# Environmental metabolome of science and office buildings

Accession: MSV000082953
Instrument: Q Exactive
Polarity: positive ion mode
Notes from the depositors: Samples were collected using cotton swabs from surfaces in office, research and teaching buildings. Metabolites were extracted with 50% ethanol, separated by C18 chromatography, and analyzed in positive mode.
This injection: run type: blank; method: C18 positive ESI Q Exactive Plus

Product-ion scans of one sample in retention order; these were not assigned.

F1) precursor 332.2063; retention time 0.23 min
mz <- c(90.9764, 113.0598, 125.9202, 128.9534, 135.0028, 149.0599, 196.9600, 211.8804, 218.8674, 229.8914, 231.9050, 237.1533, 239.8763, 246.8818, 257.8860, 267.8712, 268.8705, 276.8725, 285.8810, 286.8822, 303.8917, 308.8993, 309.9004, 312.9110)
intensity <- c(486, 124, 82, 148, 463, 999, 194, 162, 439, 630, 85, 79, 194, 84, 447, 871, 149, 110, 786, 204, 173, 804, 191, 101)

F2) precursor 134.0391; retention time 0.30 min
mz <- c(72.0808, 74.0235, 78.9969, 79.0541, 88.0391, 88.0755, 90.0912, 91.0538, 93.0125, 93.0698, 97.0075, 102.0128, 102.0912, 105.0696, 106.0858, 107.0491, 107.0854, 111.0231, 116.0706, 120.0234, 125.0388, 134.0390)
intensity <- c(18, 39, 40, 26, 37, 16, 17, 17, 36, 22, 267, 47, 17, 40, 15, 31, 67, 723, 15, 999, 16, 542)

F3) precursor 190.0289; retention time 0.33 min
mz <- c(78.9968, 83.0855, 84.9597, 97.0075, 97.1012, 105.9347, 105.9630, 106.9918, 107.0855, 111.0231, 113.9635, 121.0075, 121.9660, 123.9454, 125.0024, 125.0959, 128.9506, 130.0078, 133.1008, 139.0180, 140.0299, 143.9963, 146.9610, 148.0184, 148.9768, 149.0025, 149.0231, 149.9607, 158.0026, 162.0338, 166.0290, 166.9880, 167.0126, 168.0242, 176.0132, 190.0293)
intensity <- c(23, 30, 29, 109, 17, 14, 55, 286, 16, 161, 17, 111, 45, 16, 999, 15, 82, 19, 20, 304, 19, 13, 88, 61, 28, 59, 69, 14, 372, 14, 51, 45, 65, 34, 348, 16)

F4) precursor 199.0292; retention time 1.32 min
mz <- c(55.9346, 70.9578, 74.0963, 78.9968, 83.0855, 88.9683, 93.0697, 95.0491, 97.0075, 100.0756, 106.9918, 107.9502, 115.9637, 123.0438, 125.0024, 125.9607, 128.9505, 130.0074, 135.0802, 135.9452, 139.0390, 139.0751, 140.0467, 146.9611, 148.0181, 153.9557, 158.0026, 158.9609, 169.9770, 174.9848, 175.9844, 176.0131, 176.9708, 176.9814, 181.0857, 194.9908)
intensity <- c(76, 19, 45, 20, 15, 78, 16, 31, 110, 19, 347, 36, 17, 16, 999, 51, 338, 18, 20, 129, 22, 15, 47, 329, 41, 120, 416, 144, 26, 181, 28, 367, 52, 58, 33, 28)

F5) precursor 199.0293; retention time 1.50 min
mz <- c(55.9346, 70.9579, 74.0964, 78.9968, 88.9683, 90.9476, 93.0697, 95.0490, 97.0075, 100.0756, 106.9918, 107.9505, 125.0024, 125.9608, 128.9505, 130.0080, 135.0800, 135.9452, 139.0388, 139.0752, 140.0466, 146.9611, 148.0182, 153.0908, 153.9557, 158.0026, 158.9609, 163.0751, 169.9770, 174.9848, 175.9848, 176.0131, 176.9709, 176.9814, 181.0859, 194.9911)
intensity <- c(65, 19, 49, 19, 68, 19, 20, 36, 100, 18, 320, 22, 999, 60, 314, 20, 20, 103, 23, 17, 39, 334, 44, 20, 115, 426, 129, 15, 25, 180, 27, 384, 51, 60, 34, 27)

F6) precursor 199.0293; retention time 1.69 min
mz <- c(55.9346, 70.9579, 74.0963, 78.9968, 88.9683, 90.9475, 93.0698, 95.0490, 97.0075, 100.0755, 106.9918, 107.9502, 125.0023, 125.9608, 128.9505, 130.0077, 135.0805, 135.9452, 139.0391, 139.0753, 140.0467, 146.9611, 148.0182, 153.0907, 153.9556, 155.0698, 158.0026, 158.9609, 169.9771, 174.9848, 175.9844, 176.0131, 176.9696, 176.9805, 181.0856, 194.9912)
intensity <- c(64, 16, 39, 21, 69, 20, 21, 28, 102, 14, 285, 29, 999, 53, 260, 19, 22, 105, 16, 14, 41, 294, 42, 15, 111, 13, 407, 110, 22, 202, 20, 344, 31, 82, 23, 27)

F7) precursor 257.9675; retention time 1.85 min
mz <- c(69.0697, 71.0854, 81.0695, 95.0854, 97.0647, 99.0439, 105.0328, 109.1005, 111.0804, 113.0596, 122.9210, 123.0804, 125.0959, 140.0681, 161.0947, 194.9436, 197.1097, 216.0132, 217.9585, 223.1334, 234.9512, 235.9513, 239.0269, 252.9624, 257.9675)
intensity <- c(15, 13, 18, 30, 23, 29, 12, 20, 15, 16, 13, 19, 20, 299, 16, 99, 14, 13, 110, 16, 999, 67, 25, 74, 155)

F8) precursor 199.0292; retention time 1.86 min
mz <- c(55.9346, 70.9579, 74.0963, 78.9968, 88.9683, 90.9476, 93.0699, 95.0490, 97.0075, 100.0755, 106.9918, 107.9501, 125.0024, 125.9608, 128.9505, 130.0078, 135.0802, 135.9452, 139.0388, 139.0753, 140.0466, 146.9611, 148.0181, 153.0909, 153.9557, 155.0699, 158.0026, 158.9609, 169.9770, 174.9848, 175.9845, 176.0132, 176.9707, 176.9813, 181.0859, 194.9910)
intensity <- c(56, 19, 46, 20, 72, 17, 20, 35, 90, 17, 324, 25, 999, 49, 305, 22, 22, 104, 22, 18, 53, 335, 41, 17, 105, 18, 486, 158, 24, 213, 22, 458, 54, 66, 40, 26)

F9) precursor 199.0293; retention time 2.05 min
mz <- c(55.9346, 70.9578, 74.0964, 78.9968, 88.9683, 90.9475, 93.0697, 95.0490, 97.0075, 100.0757, 106.9918, 107.9501, 123.0440, 125.0024, 125.9608, 128.9506, 130.0078, 135.0801, 135.9453, 139.0389, 139.0750, 140.0466, 146.9611, 148.0182, 153.9556, 158.0026, 158.9609, 163.0754, 169.9769, 174.9848, 175.9846, 176.0131, 176.9703, 176.9810, 181.0858, 194.9908)
intensity <- c(56, 14, 48, 15, 66, 15, 15, 26, 96, 14, 292, 21, 15, 999, 48, 265, 17, 20, 98, 16, 15, 40, 297, 40, 96, 461, 120, 15, 25, 183, 25, 394, 40, 66, 30, 25)

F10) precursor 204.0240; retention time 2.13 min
mz <- c(60.0446, 69.0335, 80.9450, 81.0697, 83.0491, 84.9596, 98.9556, 116.9660, 123.0804, 125.0023, 126.0548, 138.9862, 139.9820, 140.9818, 141.0908, 151.0749, 162.0067, 162.9979, 163.0183, 187.0960)
intensity <- c(75, 24, 52, 11, 11, 38, 23, 102, 13, 11, 23, 44, 999, 52, 13, 12, 13, 113, 29, 26)

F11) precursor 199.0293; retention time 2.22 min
mz <- c(55.9347, 70.9579, 74.0964, 78.9968, 88.9683, 90.9476, 95.0490, 97.0075, 100.0755, 106.9918, 107.9504, 115.9638, 125.0024, 125.9608, 128.9505, 130.0075, 135.0803, 135.9452, 139.0389, 139.0754, 140.0467, 146.9611, 148.0184, 153.0907, 153.9557, 158.0026, 158.9610, 163.0748, 169.9771, 174.9848, 175.9847, 176.0132, 176.9708, 176.9813, 181.0856, 194.9908)
intensity <- c(45, 16, 45, 16, 60, 13, 22, 84, 14, 291, 21, 17, 999, 39, 244, 23, 18, 83, 13, 16, 37, 259, 50, 14, 90, 484, 103, 14, 25, 157, 22, 430, 43, 53, 28, 22)

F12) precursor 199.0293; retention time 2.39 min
mz <- c(55.9347, 70.9579, 74.0964, 78.9968, 88.9683, 90.9476, 93.0699, 95.0490, 97.0075, 100.0756, 106.9918, 107.9502, 111.0803, 115.9639, 125.0024, 125.9609, 128.9506, 130.0078, 135.0801, 135.9453, 139.0391, 140.0467, 146.9612, 148.0183, 153.0905, 153.9557, 158.0027, 158.9610, 169.9772, 174.9848, 175.9850, 176.0132, 176.9713, 176.9818, 181.0856, 194.9913)
intensity <- c(42, 13, 33, 19, 58, 13, 18, 23, 101, 13, 302, 17, 13, 15, 999, 36, 234, 25, 18, 87, 17, 25, 243, 51, 15, 89, 482, 104, 28, 137, 15, 435, 46, 37, 27, 15)

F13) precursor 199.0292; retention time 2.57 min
mz <- c(55.9346, 70.9578, 74.0963, 78.9969, 88.9683, 90.9475, 93.0699, 95.0491, 97.0075, 100.0756, 106.9918, 107.9503, 115.9637, 125.0023, 125.9608, 128.9505, 130.0077, 133.9746, 135.0801, 135.9452, 139.0752, 140.0467, 146.9611, 148.0182, 153.9556, 158.0026, 158.9610, 169.9770, 174.9847, 175.9841, 176.0131, 176.9707, 176.9812, 181.0857, 194.9914, 199.0292)
intensity <- c(52, 14, 42, 26, 50, 12, 14, 16, 100, 16, 355, 19, 17, 999, 31, 225, 31, 12, 16, 90, 12, 23, 223, 63, 73, 460, 96, 24, 112, 15, 394, 32, 39, 21, 18, 12)

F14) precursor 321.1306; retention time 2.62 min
mz <- c(84.9598, 105.0339, 133.1753, 200.9184, 218.9288, 228.9131, 246.9238, 256.9084, 257.9099, 274.8550, 274.9187, 279.9265, 321.1303)
intensity <- c(64, 29, 30, 210, 198, 386, 210, 899, 48, 39, 537, 150, 999)

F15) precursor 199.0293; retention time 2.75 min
mz <- c(55.9347, 74.0964, 78.9968, 88.9683, 90.9476, 93.0697, 95.0490, 97.0075, 100.0756, 106.9918, 107.9501, 115.9638, 125.0024, 125.9610, 128.9506, 130.0076, 135.0803, 135.9452, 139.0385, 139.0753, 140.0466, 146.9612, 148.0183, 153.9557, 158.0027, 158.9610, 159.0061, 163.0749, 169.9771, 174.9849, 176.0132, 176.9707, 176.9813, 181.0857, 194.9908, 199.0301)
intensity <- c(36, 40, 22, 46, 11, 11, 16, 89, 14, 288, 14, 13, 999, 33, 182, 33, 13, 76, 16, 14, 23, 207, 61, 69, 442, 85, 11, 10, 24, 106, 392, 32, 31, 19, 11, 13)

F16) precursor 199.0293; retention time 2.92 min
mz <- c(55.9347, 74.0964, 78.9969, 88.9683, 90.9478, 91.0541, 92.0574, 93.0697, 95.0490, 97.0075, 100.0756, 106.9918, 107.9505, 115.9638, 125.0024, 125.9608, 128.9506, 130.0078, 135.0806, 135.9452, 139.0753, 140.0465, 146.9612, 148.0183, 153.9557, 158.0027, 158.9611, 163.0747, 169.9771, 174.9849, 176.0132, 176.9715, 176.9823, 177.0165, 181.0864, 199.0300)
intensity <- c(44, 49, 20, 51, 12, 118, 12, 15, 21, 91, 15, 314, 20, 19, 999, 32, 199, 32, 14, 72, 13, 17, 236, 77, 77, 487, 90, 12, 33, 89, 448, 50, 21, 14, 21, 17)

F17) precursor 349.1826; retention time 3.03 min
mz <- c(83.8818, 95.0854, 113.0594, 211.1946, 349.1838)
intensity <- c(17, 21, 112, 20, 999)

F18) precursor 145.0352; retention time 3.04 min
mz <- c(62.9292, 71.0491, 97.0076, 98.0599, 99.0439, 102.1276, 104.0083, 120.0234, 121.9660, 122.0191, 123.0226, 127.0387, 145.0350)
intensity <- c(17, 11, 44, 12, 44, 10, 18, 12, 133, 999, 13, 15, 122)

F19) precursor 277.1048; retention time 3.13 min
mz <- c(67.9900, 84.9595, 89.0596, 90.9767, 97.9240, 117.1042, 183.9112, 212.9642, 212.9831, 213.9223, 213.9679, 227.0341, 230.9563, 231.9331, 233.1325, 235.1693, 236.1723, 236.9383, 238.9980, 239.0206, 248.9386, 254.9115, 255.0288, 277.1043)
intensity <- c(33, 40, 35, 172, 36, 37, 46, 182, 42, 436, 45, 64, 84, 81, 87, 146, 43, 160, 301, 39, 55, 52, 154, 999)

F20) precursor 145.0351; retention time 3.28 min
mz <- c(62.9292, 71.0491, 81.0142, 85.0284, 90.0195, 97.0075, 98.0600, 99.0440, 104.0083, 120.0235, 121.9660, 122.0191, 123.0229, 127.0389, 145.0350)
intensity <- c(14, 13, 26, 14, 18, 38, 13, 44, 21, 11, 142, 999, 14, 19, 139)

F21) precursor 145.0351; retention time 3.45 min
mz <- c(62.9291, 81.0143, 85.0282, 97.0075, 99.0439, 104.0084, 120.0236, 121.9660, 122.0191, 123.0229, 127.0387, 145.0351)
intensity <- c(16, 13, 11, 41, 43, 22, 13, 145, 999, 13, 15, 142)

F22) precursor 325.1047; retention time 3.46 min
mz <- c(58.0655, 127.0738, 189.1270, 223.0072, 260.9320, 261.0417, 262.0450, 284.0575, 302.9043)
intensity <- c(60, 44, 43, 41, 72, 999, 51, 218, 178)

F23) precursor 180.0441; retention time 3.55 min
mz <- c(55.0182, 56.9650, 73.0284, 74.0962, 74.9752, 91.0541, 93.0698, 97.9912, 105.0335, 105.0695, 111.9681, 113.9635, 116.0017, 116.9656, 116.9727, 119.0490, 120.0526, 121.0647, 121.1011, 123.0441, 129.9789, 131.9741, 133.0645, 134.0123, 135.0805, 139.0177, 139.9822, 140.0679, 147.0437, 148.0471, 157.0285, 157.9738, 157.9924, 161.0594, 162.0629, 163.0752)
intensity <- c(50, 999, 27, 21, 35, 21, 19, 371, 19, 27, 38, 20, 560, 18, 42, 59, 22, 19, 23, 24, 23, 22, 24, 87, 28, 143, 80, 171, 114, 22, 18, 17, 66, 73, 18, 20)

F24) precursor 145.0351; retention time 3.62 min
mz <- c(62.9292, 71.0492, 81.0144, 90.0194, 97.0076, 98.0600, 99.0440, 103.9553, 104.0083, 120.0236, 121.9660, 122.0191, 123.0227, 127.0386, 145.0350)
intensity <- c(19, 10, 13, 11, 45, 15, 42, 14, 23, 10, 166, 999, 11, 20, 172)

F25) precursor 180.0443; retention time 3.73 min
mz <- c(55.0181, 56.9650, 73.0283, 74.0963, 74.9753, 91.0542, 93.0699, 95.0490, 97.9912, 105.0334, 105.0698, 107.0853, 111.9683, 113.9635, 116.0017, 116.9655, 116.9726, 119.0490, 120.0524, 121.0646, 121.1009, 123.0439, 133.0648, 133.1011, 134.0123, 135.0804, 137.0595, 139.0176, 139.9805, 140.0680, 147.0438, 148.0472, 157.9735, 157.9923, 161.0594, 163.0755)
intensity <- c(46, 999, 26, 29, 32, 22, 24, 19, 401, 21, 26, 18, 39, 22, 558, 18, 50, 50, 35, 22, 20, 24, 27, 17, 91, 31, 17, 143, 98, 276, 138, 37, 19, 73, 72, 26)

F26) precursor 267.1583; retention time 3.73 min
mz <- c(73.0282, 81.0698, 82.0262, 85.0647, 89.0596, 90.9766, 95.0489, 95.0855, 97.0645, 99.0439, 105.0692, 109.0646, 109.1010, 119.0856, 121.1011, 123.0804, 125.0598, 133.0856, 137.0591, 149.0964, 161.0958, 167.1066, 189.1273, 191.1066, 207.1000, 207.1382, 209.1168, 213.1281, 225.9953, 231.1382, 239.1482, 244.8836, 249.1113, 249.1482, 251.1844, 267.1565)
intensity <- c(252, 103, 109, 38, 397, 45, 40, 51, 49, 174, 40, 104, 49, 39, 53, 49, 46, 173, 44, 128, 48, 134, 129, 55, 60, 44, 346, 48, 244, 127, 42, 43, 48, 256, 38, 999)

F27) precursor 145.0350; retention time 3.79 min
mz <- c(62.9291, 85.0284, 97.0075, 98.0601, 99.0439, 102.1276, 104.0082, 121.9660, 122.0191, 123.0226, 127.0390, 145.0350)
intensity <- c(21, 12, 35, 15, 52, 10, 23, 173, 999, 15, 19, 169)

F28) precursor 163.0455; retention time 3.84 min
mz <- c(69.0335, 80.9450, 89.0594, 91.0539, 95.0488, 98.9555, 100.0242, 103.0540, 105.0334, 106.0366, 107.0490, 107.0852, 116.9660, 117.0543, 117.0697, 118.0345, 121.0648, 121.1009, 122.0188, 123.0436, 131.0491, 135.0803, 138.0341, 138.9857, 139.0293, 139.9819, 140.0296, 140.9817, 141.0243, 145.0645, 163.0458)
intensity <- c(16, 32, 12, 18, 15, 20, 43, 39, 999, 42, 13, 12, 112, 13, 19, 20, 13, 11, 66, 20, 181, 16, 60, 23, 20, 519, 953, 23, 34, 24, 839)

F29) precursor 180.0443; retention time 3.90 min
mz <- c(55.0181, 56.9650, 73.0283, 74.0964, 74.9753, 91.0542, 93.0698, 95.0493, 97.9912, 105.0335, 105.0700, 111.9684, 113.9637, 116.0018, 116.9656, 116.9727, 119.0490, 120.0525, 121.1011, 123.0442, 133.0649, 134.0124, 135.0800, 139.0177, 139.0753, 139.9824, 140.0308, 140.0680, 147.0439, 148.0472, 157.0282, 157.9924, 161.0596, 162.0631, 163.0459, 163.0751)
intensity <- c(51, 999, 26, 22, 22, 20, 20, 24, 380, 24, 20, 20, 19, 491, 17, 41, 54, 27, 21, 14, 22, 71, 30, 145, 14, 67, 14, 252, 106, 26, 23, 56, 68, 20, 16, 22)

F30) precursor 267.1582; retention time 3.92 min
mz <- c(57.0702, 69.0335, 69.0698, 71.0491, 73.0284, 81.0698, 82.0264, 85.0647, 89.0596, 95.0490, 95.0852, 97.0649, 99.0441, 101.0597, 107.0857, 109.0645, 109.1012, 121.1008, 123.0802, 125.0594, 125.0961, 133.0859, 149.0954, 167.1071, 171.1165, 189.1270, 191.1059, 203.1063, 203.1426, 207.1371, 209.1167, 225.9949, 231.1371, 249.1484, 249.1849, 267.1567)
intensity <- c(38, 37, 38, 40, 258, 111, 44, 56, 263, 102, 52, 46, 184, 40, 36, 45, 52, 59, 107, 46, 37, 105, 56, 46, 45, 55, 49, 35, 49, 47, 281, 104, 100, 271, 53, 999)

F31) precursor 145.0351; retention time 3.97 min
mz <- c(62.9291, 71.0491, 85.0284, 97.0076, 98.0601, 99.0439, 102.1277, 103.9552, 104.0082, 120.0233, 121.9660, 122.0190, 123.0225, 127.0386, 145.0350)
intensity <- c(24, 13, 13, 41, 13, 53, 14, 16, 19, 13, 212, 999, 14, 19, 159)

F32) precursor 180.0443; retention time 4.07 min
mz <- c(55.0181, 56.9650, 73.0283, 74.0963, 74.9754, 91.0539, 93.0699, 95.0490, 97.9912, 105.0335, 105.0698, 111.9682, 113.9637, 116.0018, 116.9727, 119.0491, 120.0522, 121.0645, 121.1011, 123.0441, 129.9789, 133.0644, 134.0124, 135.0802, 139.0179, 139.0752, 139.1117, 139.9823, 140.0296, 140.0681, 147.0438, 148.0475, 157.9925, 161.0595, 163.0466, 163.0748)
intensity <- c(64, 999, 40, 39, 26, 31, 27, 25, 372, 29, 31, 32, 29, 378, 54, 77, 42, 23, 29, 31, 25, 36, 79, 43, 107, 23, 34, 89, 22, 380, 160, 39, 85, 107, 30, 30)

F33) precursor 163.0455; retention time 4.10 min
mz <- c(57.0700, 80.9448, 89.0596, 91.0542, 93.0697, 98.9556, 100.0241, 103.0542, 105.0334, 106.0365, 107.0492, 107.0853, 116.9661, 118.0348, 119.0177, 121.0648, 122.0189, 122.0600, 123.0432, 131.0490, 135.0804, 138.0337, 138.9859, 139.0294, 139.9819, 140.0296, 140.9822, 141.0239, 145.0649, 163.0458)
intensity <- c(12, 33, 12, 12, 14, 21, 47, 49, 999, 42, 14, 14, 99, 32, 13, 15, 61, 18, 20, 199, 16, 55, 19, 14, 475, 935, 20, 29, 26, 885)

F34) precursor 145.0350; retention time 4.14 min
mz <- c(62.9292, 71.0492, 81.0142, 85.0283, 97.0074, 98.0599, 99.0439, 103.9554, 104.0082, 120.0236, 121.9660, 122.0191, 123.0229, 127.0386, 145.0350)
intensity <- c(25, 13, 10, 11, 32, 20, 44, 16, 22, 12, 204, 999, 13, 16, 211)

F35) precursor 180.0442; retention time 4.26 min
mz <- c(55.0182, 56.9650, 73.0285, 74.0963, 74.9752, 91.0540, 93.0696, 95.0490, 97.9912, 105.0334, 105.0698, 111.9678, 113.9633, 116.0018, 116.9725, 119.0493, 120.0523, 121.0645, 121.1010, 123.0439, 131.9742, 133.0645, 134.0122, 135.0798, 139.0177, 139.0752, 139.1117, 139.9820, 139.9885, 140.0680, 147.0439, 148.0473, 157.0283, 157.9927, 161.0596, 163.0752)
intensity <- c(39, 999, 21, 30, 23, 16, 20, 16, 342, 18, 18, 20, 22, 492, 41, 37, 26, 21, 22, 18, 16, 30, 78, 25, 161, 18, 36, 34, 25, 306, 121, 24, 20, 54, 61, 21)

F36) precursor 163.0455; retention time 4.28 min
mz <- c(69.0334, 79.0542, 80.9449, 93.0698, 95.0490, 100.0243, 103.0541, 105.0334, 106.0367, 107.0491, 107.0853, 116.9660, 117.0697, 118.0349, 121.0643, 122.0188, 123.0447, 128.0229, 131.0490, 135.0802, 138.0341, 138.9854, 139.0291, 139.9820, 140.0296, 140.9821, 141.0244, 145.0645, 163.0459)
intensity <- c(18, 12, 25, 13, 17, 49, 29, 999, 49, 12, 15, 93, 19, 27, 13, 47, 10, 13, 171, 20, 64, 12, 13, 375, 865, 24, 34, 41, 839)

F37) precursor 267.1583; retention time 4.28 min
mz <- c(57.0701, 71.0491, 73.0284, 81.0698, 83.0494, 85.0649, 89.0596, 93.0700, 95.0853, 97.0644, 99.0441, 101.0595, 105.0699, 107.0854, 109.0647, 111.0802, 119.0853, 121.1010, 125.0597, 129.0546, 133.0855, 133.1008, 147.1168, 149.0956, 151.0755, 167.1062, 171.1156, 173.0961, 174.9971, 209.1166, 225.9953, 231.1375, 249.1107, 249.1476, 249.1845, 267.1568)
intensity <- c(55, 75, 347, 102, 51, 61, 244, 78, 175, 52, 215, 54, 60, 63, 77, 101, 61, 99, 91, 59, 187, 59, 61, 103, 56, 52, 65, 73, 58, 302, 100, 82, 83, 278, 70, 999)

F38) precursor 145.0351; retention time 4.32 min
mz <- c(62.9293, 71.0492, 97.0075, 98.0600, 99.0440, 100.0758, 102.1277, 103.9553, 104.0082, 120.0237, 121.9660, 122.0191, 123.0224, 127.0386, 145.0350)
intensity <- c(27, 12, 35, 19, 48, 10, 13, 16, 23, 15, 230, 999, 13, 17, 213)

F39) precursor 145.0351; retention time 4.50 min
mz <- c(62.9292, 71.0490, 85.0283, 97.0076, 98.0598, 99.0439, 102.1276, 103.9551, 104.0083, 120.0235, 121.9660, 122.0191, 123.0225, 127.0387, 145.0350)
intensity <- c(24, 16, 14, 31, 21, 52, 14, 14, 25, 12, 247, 999, 13, 16, 260)

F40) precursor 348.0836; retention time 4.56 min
mz <- c(61.9337, 113.0592, 132.8972, 304.1863, 320.0504, 348.0835)
intensity <- c(45, 214, 44, 47, 44, 999)
